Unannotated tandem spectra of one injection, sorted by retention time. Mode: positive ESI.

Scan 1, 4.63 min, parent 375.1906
358.1866   100; 375.1892   96; 343.1628   59; 359.1896   27; 211.0585   21; 344.1657   15; 319.1252   9; 179.0291   7; 302.1221   7; 360.1881   5

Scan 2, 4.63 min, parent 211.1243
154.0480   100; 211.1238   92; 98.0266   81; 138.0997   62; 70.0273   41; 114.0599   35; 183.1262   30; 86.0619   21; 166.0981   18; 130.9735   15

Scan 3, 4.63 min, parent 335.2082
335.2074   100; 130.9733   12; 333.1928   4; 148.9848   4

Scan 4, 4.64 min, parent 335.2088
335.2071   100; 333.1884   9; 148.9852   9; 112.9587   9; 111.9953   8; 84.0438   6; 110.0387   6; 125.0415   6

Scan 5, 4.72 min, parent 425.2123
130.9727   100; 280.1297   93; 148.9857   66; 166.9982   35; 185.0486   30; 213.0460   22; 281.1339   20; 98.9408   16; 393.9626   13; 415.9660   13

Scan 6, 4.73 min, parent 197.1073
105.0014   100; 154.0476   72; 91.0196   58; 119.0186   56; 98.0266   42; 124.0825   30; 70.0270   29; 197.1067   26; 77.0014   21; 153.0406   15

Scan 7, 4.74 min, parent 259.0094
130.9729   100; 148.9865   73; 166.9991   27; 136.0470   13; 112.9615   10; 166.9546   10; 184.9648   10; 100.9570   10; 119.0172   8; 98.9429   7

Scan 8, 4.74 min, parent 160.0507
130.0368   100; 143.0465   37; 160.0509   37; 132.0523   30; 117.0262   14; 115.0238   12; 92.9867   11; 131.0387   8; 83.9814   7; 148.9862   6

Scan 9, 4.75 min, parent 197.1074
154.0474   100; 124.0826   44; 105.0011   42; 70.0268   37; 197.1073   35; 119.0191   35; 98.0263   33; 91.0187   27; 169.1090   24; 72.0436   14

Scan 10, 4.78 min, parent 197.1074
154.0465   100; 98.0265   66; 105.0013   59; 124.0822   46; 119.0181   44; 169.1098   39; 91.0187   36; 70.0264   34; 153.0397   33; 197.1065   32

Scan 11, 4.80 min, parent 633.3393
280.1301   100; 308.1266   59; 281.1334   18; 309.1294   11; 326.1957   9; 183.1261   9; 211.1231   7; 229.1378   4; 405.1840   3; 310.1319   2

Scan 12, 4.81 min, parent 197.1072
154.0481   100; 98.0263   57; 124.0830   42; 70.0261   37; 197.1071   35; 72.0424   21; 169.1102   15; 153.0404   14; 105.0017   14; 100.0422   14

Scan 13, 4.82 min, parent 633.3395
280.1302   100; 308.1259   67; 281.1343   16; 309.1303   12; 183.1258   11; 211.1250   8; 213.0468   5; 326.1951   4; 229.1377   4; 282.1353   4

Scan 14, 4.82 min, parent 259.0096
130.9730   100; 148.9861   63; 166.9988   30; 98.9453   17; 166.9551   16; 112.9577   12; 223.0301   9; 86.9403   7; 202.9797   6; 107.0161   6

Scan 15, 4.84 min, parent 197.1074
154.0480   100; 98.0260   57; 124.0828   53; 197.1079   42; 169.1090   31; 70.0269   29; 72.0423   15; 153.0415   15; 155.0474   11; 100.0433   8

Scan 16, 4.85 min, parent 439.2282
280.1300   100; 437.1883   35; 213.0453   30; 281.1312   26; 185.0499   17; 212.0630   14; 195.0341   8; 167.0355   6; 308.1266   5; 211.1228   5

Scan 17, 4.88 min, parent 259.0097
130.9731   100; 148.9863   53; 166.9978   29; 136.0482   18; 112.9586   17; 98.9421   13; 166.9533   10; 107.0190   7; 184.9733   6; 151.0859   5

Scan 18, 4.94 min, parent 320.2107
120.0506   100; 166.0615   15; 121.0536   11; 103.0209   5; 131.0191   4; 149.0332   3; 130.9718   3; 148.9856   2; 95.0523   2; 104.0247   1

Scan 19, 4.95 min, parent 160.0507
130.0366   100; 143.0458   24; 92.9860   21; 117.0266   17; 160.0504   17; 115.0229   15; 132.0521   10; 130.9734   7; 82.9452   6; 131.0452   6

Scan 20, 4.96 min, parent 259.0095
130.9726   100; 148.9865   53; 166.9987   28; 98.9435   12; 166.9547   10; 112.9613   10; 136.0496   5; 116.9544   5; 154.0457   5

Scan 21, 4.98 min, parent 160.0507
130.0362   100; 160.0495   33; 92.9864   24; 143.0464   23; 132.0535   21; 117.0268   21; 115.0224   13; 131.0423   11; 148.9863   8; 116.0274   6

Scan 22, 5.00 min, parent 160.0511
130.0359   100; 143.0453   30; 160.0515   28; 115.0223   26; 132.0535   25; 92.9866   20; 158.0354   12; 117.0263   11; 142.0357   9; 130.9716   9

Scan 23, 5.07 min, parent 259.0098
130.9724   100; 148.9865   41; 166.9987   17; 112.9606   16; 98.9415   8; 257.2929   7; 166.9515   6; 184.9671   6

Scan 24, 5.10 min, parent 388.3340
269.2328   100; 255.2162   31; 270.2369   17; 148.9864   6; 388.3335   5; 256.2208   5; 130.9743   3; 299.1494   3; 95.0516   2; 303.1107   2

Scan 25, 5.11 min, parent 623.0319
540.0036   100; 623.0316   91; 477.9843   40; 558.0150   32; 475.9899   26; 393.9628   24; 455.9827   21; 331.9438   15; 415.9656   14; 413.9709   14

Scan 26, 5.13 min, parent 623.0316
540.0042   100; 623.0319   87; 477.9850   40; 558.0148   35; 475.9892   26; 393.9628   25; 455.9821   21; 413.9691   17; 415.9662   15; 331.9440   12

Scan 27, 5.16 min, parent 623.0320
540.0044   100; 623.0322   89; 477.9855   38; 558.0154   32; 475.9890   25; 393.9626   23; 455.9824   20; 415.9668   15; 413.9706   15; 331.9438   12

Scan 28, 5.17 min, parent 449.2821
449.2813   100; 171.0395   13; 447.2655   5; 215.0655   3; 205.0224   3; 187.0063   3; 130.9715   3; 156.0510   2; 148.9850   2; 223.0308   2

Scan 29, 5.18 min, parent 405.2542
405.2542   100; 403.2708   15; 166.9580   5; 148.9842   5; 110.0379   5; 293.1255   5; 211.1266   4

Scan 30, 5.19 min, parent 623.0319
540.0038   100; 623.0315   85; 477.9856   37; 558.0150   31; 393.9630   24; 475.9896   23; 455.9823   21; 413.9700   15; 415.9655   14; 331.9438   13

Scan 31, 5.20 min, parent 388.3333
283.2493   100; 132.0733   63; 284.2516   17; 388.3327   15; 114.0601   11; 133.0775   7; 150.0860   3; 285.2557   3; 88.0404   3; 70.0288   2

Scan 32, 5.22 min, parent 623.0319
540.0039   100; 623.0313   80; 477.9851   39; 558.0151   30; 393.9621   22; 475.9890   21; 455.9826   20; 413.9709   15; 415.9663   14; 331.9430   12

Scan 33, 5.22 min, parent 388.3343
283.2496   100; 132.0730   82; 284.2524   22; 114.0604   18; 388.3334   16; 88.0422   11; 150.0864   8; 133.0753   6; 148.9860   5; 130.9740   4

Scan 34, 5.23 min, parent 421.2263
130.9730   100; 148.9869   45; 146.9545   41; 421.2264   40; 321.1325   34; 419.1758   28; 112.9607   21; 221.0368   17; 322.1380   16; 351.9510   15

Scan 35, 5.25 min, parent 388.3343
283.2494   100; 132.0732   72; 284.2519   18; 388.3354   13; 114.0608   8; 150.0849   7; 133.0764   5; 285.2596   3; 88.0413   3; 130.9740   3

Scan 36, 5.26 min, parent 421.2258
130.9716   100; 148.9846   69; 421.2258   52; 321.1302   33; 221.0371   28; 362.2544   22; 112.9596   18; 146.9558   18; 166.9988   15; 70.0268   13

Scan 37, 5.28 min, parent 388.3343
283.2487   100; 132.0735   78; 284.2526   43; 388.3342   14; 70.0272   11; 225.0261   10; 133.0751   10; 114.0598   10; 285.2552   8; 150.0864   8

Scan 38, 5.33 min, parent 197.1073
154.0479   100; 124.0823   50; 197.1082   36; 98.0248   30; 70.0267   29; 169.1102   26; 72.0421   22; 153.0420   18; 100.0420   16; 180.0786   8

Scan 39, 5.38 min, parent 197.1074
154.0473   100; 98.0260   67; 124.0825   39; 197.1077   32; 169.1087   30; 72.0426   27; 70.0266   27; 100.0438   17; 153.0397   14; 141.1119   10

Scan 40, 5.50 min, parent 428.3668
309.2667   100; 310.2701   33; 428.3703   10; 215.1156   5; 197.1078   3; 311.2746   3; 84.0458   3; 95.0506   3; 107.0534   2; 109.0682   2

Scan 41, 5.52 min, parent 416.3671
297.2654   100; 283.2494   41; 298.2697   25; 284.2534   11; 416.3670   8; 299.2741   3; 130.9722   2; 119.0564   1; 84.0457   1

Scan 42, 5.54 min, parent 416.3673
297.2659   100; 283.2494   59; 298.2690   25; 284.2524   17; 416.3684   8; 299.2722   2; 71.0470   2; 285.2561   1; 95.0499   1; 97.0667   1

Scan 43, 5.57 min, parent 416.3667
297.2662   100; 283.2490   80; 298.2687   27; 284.2530   16; 416.3674   13; 299.2713   6; 95.0528   2; 285.2567   1; 217.1107   1; 84.0429   1

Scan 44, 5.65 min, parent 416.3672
311.2823   100; 132.0735   87; 312.2862   29; 416.3669   21; 114.0604   8; 283.2494   8; 150.0870   8; 133.0762   6; 88.0402   5; 70.0269   3

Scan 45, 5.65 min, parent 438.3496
438.3499   100; 132.0736   76; 133.0750   7; 70.0261   4; 88.0400   3; 183.1261   3; 114.0585   2; 251.0767   2; 398.2428   2; 179.0521   1

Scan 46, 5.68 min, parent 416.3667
311.2824   100; 132.0734   73; 312.2859   30; 416.3689   16; 150.0872   9; 114.0604   9; 133.0762   8; 313.2895   6; 283.2506   4; 88.0409   4

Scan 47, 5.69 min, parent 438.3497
438.3492   100; 132.0737   81; 114.0600   11; 86.0614   6; 183.1295   5; 115.0640   4; 398.2413   4; 88.0398   4; 309.2665   4; 116.0425   4

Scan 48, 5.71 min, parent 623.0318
540.0040   100; 623.0314   96; 477.9856   40; 558.0145   31; 393.9628   24; 475.9900   23; 455.9825   20; 415.9663   15; 413.9703   14; 331.9422   13

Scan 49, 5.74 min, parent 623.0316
540.0035   100; 623.0318   91; 477.9855   41; 558.0150   33; 475.9890   24; 393.9633   24; 455.9827   17; 415.9661   14; 413.9698   12; 331.9434   11

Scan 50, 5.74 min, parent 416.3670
311.2827   100; 132.0735   89; 312.2859   33; 416.3661   25; 114.0599   12; 150.0857   7; 133.0762   7; 88.0406   4; 313.2896   3; 119.0549   3

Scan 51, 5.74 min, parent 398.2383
398.2387   100; 297.2660   10; 283.2510   10; 285.2267   4

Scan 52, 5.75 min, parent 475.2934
251.0301   100; 307.0963   92; 363.1634   62; 308.0989   21; 364.1664   19; 252.0320   8; 311.2856   7; 309.1037   5; 217.1121   3; 365.1659   3

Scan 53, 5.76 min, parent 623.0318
540.0043   100; 623.0319   94; 477.9858   37; 558.0154   30; 475.9887   22; 393.9633   21; 455.9822   21; 415.9663   14; 331.9432   13; 413.9701   12

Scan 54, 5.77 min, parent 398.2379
398.2370   100; 283.2531   16; 297.2667   15; 112.9615   11

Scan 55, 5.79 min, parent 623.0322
540.0042   100; 623.0312   85; 477.9854   39; 558.0145   28; 393.9632   23; 475.9899   21; 455.9824   18; 413.9698   14; 415.9654   13; 331.9438   12

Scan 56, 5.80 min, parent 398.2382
398.2379   100; 311.2857   20; 283.2521   13; 297.2658   12

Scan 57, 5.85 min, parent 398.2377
311.2829   100; 398.2354   34; 312.2851   17; 283.2484   8; 110.0357   4

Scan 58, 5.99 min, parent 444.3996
311.2820   100; 312.2846   30; 325.2994   16; 444.4026   7; 326.3002   5; 313.2935   3; 353.2620   1; 84.0433   1

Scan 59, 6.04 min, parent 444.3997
311.2824   100; 312.2852   29; 325.2973   12; 313.2914   4; 444.4004   4; 326.3006   3

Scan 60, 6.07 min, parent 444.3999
311.2825   100; 312.2862   28; 444.3972   11; 325.2993   11; 313.2885   5; 326.3016   4; 136.0458   1

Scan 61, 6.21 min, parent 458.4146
339.3156   100; 340.3186   24; 458.4154   12; 341.3147   2; 109.0683   2

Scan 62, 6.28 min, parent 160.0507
130.0364   100; 160.0515   30; 115.0227   18; 132.0517   18; 143.0447   16; 131.0414   14; 117.0269   7; 142.0387   6

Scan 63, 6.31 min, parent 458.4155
339.3156   100; 340.3203   32; 458.4154   12; 341.3190   4; 325.2968   3; 184.8647   2

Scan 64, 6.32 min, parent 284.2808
284.2814   100; 102.0596   11; 88.0421   7; 116.0766   6; 130.0953   4; 282.2071   4; 134.0688   3; 100.0415   3; 120.0599   3; 93.0327   3

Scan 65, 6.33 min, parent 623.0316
540.0032   100; 623.0313   82; 477.9851   44; 558.0153   31; 475.9898   25; 393.9628   24; 455.9828   19; 413.9711   16; 331.9422   15; 415.9648   14

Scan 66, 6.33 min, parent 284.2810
284.2803   100; 88.0406   12; 102.0575   7; 116.0751   6; 95.0520   6

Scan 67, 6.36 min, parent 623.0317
540.0044   100; 623.0321   90; 477.9863   42; 558.0152   35; 393.9629   27; 475.9898   22; 455.9831   22; 413.9699   18; 331.9428   14; 415.9655   13

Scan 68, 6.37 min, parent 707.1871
707.1871   100; 537.4833   8; 381.2906   4; 115.0566   4; 705.4988   4; 223.0426   3; 311.2807   3; 353.2653   2; 194.9808   2; 355.0562   2

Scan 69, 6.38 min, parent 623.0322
540.0036   100; 623.0319   86; 477.9854   42; 558.0148   32; 393.9631   27; 475.9897   24; 455.9826   21; 413.9705   17; 415.9653   16; 331.9430   15

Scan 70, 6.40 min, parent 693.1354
693.1382   100; 675.1248   49; 311.2838   42; 676.1255   31; 677.1306   17; 523.4675   14; 312.2836   8; 678.1238   7; 309.2659   5; 524.4708   4

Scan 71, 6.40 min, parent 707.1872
707.1868   100; 537.4861   22; 705.5120   19; 538.4917   5; 107.9335   4

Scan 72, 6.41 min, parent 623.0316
540.0037   100; 623.0313   81; 477.9854   41; 558.0156   34; 393.9624   26; 475.9889   25; 455.9826   23; 413.9698   17; 331.9437   14; 415.9656   12

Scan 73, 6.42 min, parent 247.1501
124.0581   100; 120.0505   26; 148.0596   22; 154.0491   19; 125.0598   12; 165.0883   11; 107.0282   7; 83.0241   6; 153.0372   4; 189.0891   4

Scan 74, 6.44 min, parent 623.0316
540.0037   100; 623.0318   82; 477.9851   42; 558.0151   30; 475.9896   26; 393.9633   24; 455.9825   21; 413.9691   15; 415.9664   14; 331.9432   13

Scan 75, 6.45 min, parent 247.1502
124.0573   100; 148.0598   22; 154.0489   16; 120.0518   14; 125.0558   8; 165.0874   8; 107.0283   7; 153.0425   7; 98.0269   5; 103.0210   5

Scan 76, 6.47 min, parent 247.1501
124.0573   100; 148.0609   38; 120.0492   21; 107.0277   21; 165.0878   14; 154.0489   13; 125.0595   11; 189.0945   6; 125.0429   5; 83.0213   4

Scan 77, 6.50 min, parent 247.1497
124.0571   100; 148.0592   21; 120.0510   19; 165.0891   12; 154.0466   10; 107.0280   6; 125.0594   4; 217.1179   4

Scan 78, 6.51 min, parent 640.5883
283.2485   100; 311.2798   44; 255.2155   26; 284.2513   23; 640.5915   23; 312.2861   11; 256.2192   10; 637.1450   5; 313.2919   4; 638.1514   3

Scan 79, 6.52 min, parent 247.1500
124.0566   100; 148.0612   23; 154.0475   20; 120.0507   17; 165.0890   12; 107.0293   8; 83.0235   7; 98.0273   6; 125.0590   6; 131.0569   4

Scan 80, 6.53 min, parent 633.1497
633.1501   100; 357.0584   8; 225.0440   4; 299.0483   4; 356.0627   4; 284.9991   3; 225.0236   3; 223.0416   3; 285.9996   3; 286.9907   2

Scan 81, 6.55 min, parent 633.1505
633.1490   100; 357.0564   7; 223.0443   4; 299.0497   4; 355.0595   4; 225.0259   3; 225.0441   3; 373.0872   3; 286.9950   3; 73.0080   3

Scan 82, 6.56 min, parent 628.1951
355.0591   100; 299.0487   60; 356.0610   48; 223.0447   47; 284.9956   41; 225.0254   32; 359.0179   26; 357.0600   23; 371.0922   19; 300.0484   19

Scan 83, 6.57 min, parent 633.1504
633.1503   100; 357.0562   9; 355.0612   5; 299.0498   5; 286.9935   4; 223.0449   4; 284.9959   4; 225.0344   4; 301.0483   4; 356.0615   4

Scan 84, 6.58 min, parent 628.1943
355.0594   100; 299.0499   52; 284.9970   50; 223.0444   50; 356.0610   43; 225.0249   33; 359.0189   26; 357.0570   22; 300.0493   19; 266.9837   17

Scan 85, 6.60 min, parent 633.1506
633.1489   100; 357.0582   12; 301.0447   7; 356.0615   7; 223.0454   6; 286.9937   6; 284.9974   5; 299.0482   5; 358.0591   5; 225.0304   5

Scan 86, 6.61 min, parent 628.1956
355.0598   100; 223.0443   48; 299.0499   42; 356.0605   42; 284.9958   40; 225.0251   33; 359.0189   23; 281.0371   22; 266.9835   18; 357.0583   18

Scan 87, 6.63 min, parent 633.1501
633.1508   100; 356.0609   14; 355.0595   9; 223.0466   8; 301.0471   8; 357.0628   8; 284.9944   7; 631.4424   6; 283.0287   6; 358.0576   5

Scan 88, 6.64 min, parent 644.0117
283.2495   100; 642.4237   74; 255.2146   37; 284.2515   33; 311.2825   33; 640.5915   14; 641.5869   14; 312.2826   14; 256.2195   11; 641.3174   4

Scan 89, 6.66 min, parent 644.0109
283.2485   100; 642.4240   44; 311.2834   29; 255.2137   21; 284.2550   19; 641.5848   14; 640.5807   9; 312.2878   6; 256.2190   6; 285.2565   5

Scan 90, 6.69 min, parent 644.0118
283.2502   100; 642.4215   57; 255.2155   43; 311.2845   33; 640.5883   26; 284.2518   24; 312.2921   12; 641.5911   9; 256.2206   8; 644.0099   4

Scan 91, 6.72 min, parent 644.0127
283.2488   100; 255.2152   47; 284.2531   28; 311.2801   27; 640.5891   22; 642.4247   21; 641.5922   13; 256.2195   7; 312.2897   5; 642.3257   5

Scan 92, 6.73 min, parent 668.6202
283.2486   100; 311.2820   91; 668.6183   32; 284.2528   26; 312.2866   23; 473.2705   20; 229.1361   9; 495.4408   9; 309.2636   8; 573.4836   6

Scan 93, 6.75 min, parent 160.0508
130.0363   100; 132.0516   32; 160.0501   30; 143.0452   29; 117.0264   14; 115.0235   14; 142.0373   7; 131.0437   5

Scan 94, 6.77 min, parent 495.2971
495.2990   100; 270.2988   5

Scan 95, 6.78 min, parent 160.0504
130.0363   100; 160.0499   29; 143.0446   27; 132.0522   21; 115.0225   16; 117.0273   14; 158.0349   7; 131.0429   6

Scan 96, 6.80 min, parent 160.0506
130.0361   100; 160.0507   44; 115.0235   36; 132.0516   27; 143.0458   26; 131.0404   15; 117.0265   15; 144.0520   5; 116.0175   4

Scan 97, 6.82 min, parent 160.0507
130.0356   100; 160.0500   52; 143.0456   46; 132.0526   42; 115.0232   34; 131.0408   17; 142.0382   16; 117.0276   15; 105.0363   8; 116.0236   8

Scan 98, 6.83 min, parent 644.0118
283.2500   100; 255.2155   42; 311.2833   33; 284.2549   27; 640.5904   18; 641.5896   12; 312.2839   10; 194.9815   8; 184.8646   4

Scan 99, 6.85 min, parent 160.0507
130.0365   100; 160.0513   36; 143.0462   35; 132.0525   31; 115.0225   30; 117.0276   21; 131.0433   10; 142.0365   9; 158.0323   7; 120.0227   6

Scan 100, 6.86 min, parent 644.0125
283.2493   100; 311.2840   30; 284.2513   28; 255.2161   21; 640.5820   12; 312.2856   8; 641.5925   8; 256.2191   6; 109.0702   3; 285.2557   3

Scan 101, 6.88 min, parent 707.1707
707.1708   100; 357.0587   11; 355.0595   10; 356.0610   6; 223.0480   6; 361.0168   6; 360.0201   5; 284.9972   4; 286.9929   4; 299.0468   4

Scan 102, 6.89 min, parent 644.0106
283.2488   100; 255.2142   26; 311.2827   24; 284.2533   19; 640.5864   12; 641.5961   12; 194.9808   7; 312.2848   7; 644.0126   5; 523.4675   5

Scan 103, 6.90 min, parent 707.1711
707.1705   100; 357.0589   10; 355.0603   10; 356.0593   7; 299.0521   5; 223.0444   5; 361.0191   5; 360.0190   4; 284.9951   4; 225.0404   3

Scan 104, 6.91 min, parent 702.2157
355.0595   100; 299.0487   49; 359.0188   48; 223.0448   44; 356.0602   35; 284.9963   33; 225.0246   23; 357.0593   22; 429.0815   19; 341.0076   18

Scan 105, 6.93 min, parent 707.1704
707.1710   100; 357.0590   12; 356.0601   8; 355.0590   8; 299.0497   8; 359.0211   6; 223.0455   5; 301.0464   5; 361.0178   5; 358.0566   4

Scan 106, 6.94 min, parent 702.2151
355.0595   100; 299.0485   53; 359.0187   51; 223.0452   46; 356.0617   44; 284.9955   42; 429.0814   26; 357.0586   26; 225.0241   26; 371.0918   24

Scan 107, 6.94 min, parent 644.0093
283.2493   100; 284.2534   45; 255.2156   42; 311.2799   32; 194.9816   30; 640.5939   20; 641.5894   17; 312.2895   13; 256.2210   11; 453.3938   11

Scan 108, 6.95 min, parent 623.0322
540.0040   100; 623.0319   85; 477.9854   37; 558.0145   33; 475.9904   27; 393.9631   26; 455.9827   21; 413.9697   15; 415.9664   14; 331.9430   13

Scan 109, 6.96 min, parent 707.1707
707.1703   100; 357.0567   15; 361.0156   9; 299.0483   8; 300.0504   6; 537.4882   6; 355.0623   6; 373.0907   5; 223.0446   5; 359.0236   5

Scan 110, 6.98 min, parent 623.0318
540.0040   100; 623.0314   91; 477.9861   42; 558.0150   32; 393.9630   26; 475.9907   22; 455.9819   21; 415.9649   15; 331.9425   14; 413.9703   14

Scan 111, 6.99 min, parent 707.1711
707.1774   100; 223.0469   20; 356.0616   14; 357.0623   13; 361.0135   13; 355.0617   11; 663.4538   11; 538.4865   11; 194.9791   9; 537.4878   8

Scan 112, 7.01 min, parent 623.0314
540.0038   100; 623.0315   76; 477.9849   38; 558.0148   33; 393.9626   27; 475.9901   21; 455.9817   21; 413.9704   17; 331.9432   14; 415.9659   13

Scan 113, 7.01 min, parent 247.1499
124.0567   100; 148.0606   31; 120.0506   20; 165.0887   9; 154.0489   8; 125.0607   6; 83.0238   5; 107.0271   5; 149.0632   4; 98.0255   3

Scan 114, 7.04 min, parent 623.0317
540.0038   100; 623.0317   85; 477.9850   40; 558.0146   35; 475.9892   26; 393.9629   26; 455.9824   20; 413.9702   17; 415.9662   15; 331.9430   15

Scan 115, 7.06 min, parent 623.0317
540.0031   100; 623.0319   83; 477.9856   39; 558.0156   32; 393.9632   24; 475.9897   23; 455.9822   19; 413.9698   17; 415.9660   15; 331.9431   13

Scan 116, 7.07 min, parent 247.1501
124.0570   100; 148.0610   46; 120.0508   16; 165.0892   12; 125.0605   8; 154.0493   6; 189.0900   5; 107.0288   5; 83.0252   4; 125.0431   4

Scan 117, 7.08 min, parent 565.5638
310.2989   100; 282.2648   98; 299.2924   27; 309.3139   23; 281.2797   21; 327.3264   20; 283.2700   20; 311.2976   18; 284.2791   17; 312.3141   15

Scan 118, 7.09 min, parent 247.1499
124.0575   100; 148.0595   25; 154.0476   14; 120.0512   11; 107.0272   9; 125.0581   7; 165.0906   6; 153.0397   4; 65.9940   3; 172.0860   2

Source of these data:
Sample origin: Staphylococcus sp.
Mass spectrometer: impact HD
Preparation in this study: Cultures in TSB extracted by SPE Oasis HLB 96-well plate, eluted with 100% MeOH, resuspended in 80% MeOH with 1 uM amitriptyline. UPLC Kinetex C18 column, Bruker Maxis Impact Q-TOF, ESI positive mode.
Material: culture extract of skin isolate
Setting: human skin isolate
Extract: SPE HLB, 100% MeOH elution
Medium: TSB
Title: Human Skin Microbiome Isolates
